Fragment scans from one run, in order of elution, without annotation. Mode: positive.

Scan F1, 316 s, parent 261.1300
{61.0401[1251]  63.9639[535]  86.0599[768]  109.0762[755]  120.0806[1134]  122.0631[558]  183.0475[773]  261.1304[10000]}

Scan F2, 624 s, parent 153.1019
{53.9032[1012]  57.9924[1055]  59.0608[1715]  83.0605[1324]  88.0041[2392]  89.0016[1628]  95.0600[2709]  97.0095[1969]  98.0071[2458]  102.9866[1193]  110.0599[1537]  110.0713[2718]  111.0791[1451]  111.0915[2221]  112.0870[2549]  136.0381[1252]  153.1020[10000]}

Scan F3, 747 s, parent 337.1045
{116.9745[2058]  132.9697[3779]  150.9796[2362]  160.9644[6113]  178.9752[6445]  215.8905[998]  224.9017[10000]  240.9201[734]  243.8757[1005]  249.8962[3625]  251.8875[1220]  252.8958[5479]  253.8805[1009]  266.9242[4211]  267.9074[3279]  268.8708[2944]  277.8920[2876]  286.8820[1937]  295.9009[4653]  309.9277[3186]  320.8977[2238]  337.1035[8096]}

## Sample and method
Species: Homo sapiens
MS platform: Q Exactive
Study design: Urine from children with or without type 1 diabetes and with normal weight or overweight was profiled by untargeted LC-MS/MS. The dataset served as a test set for Ion Identity Molecular Networking. Solvent blanks were included.
Run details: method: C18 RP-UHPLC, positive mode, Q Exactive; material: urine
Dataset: IIN - Seed Urine Data
MassIVE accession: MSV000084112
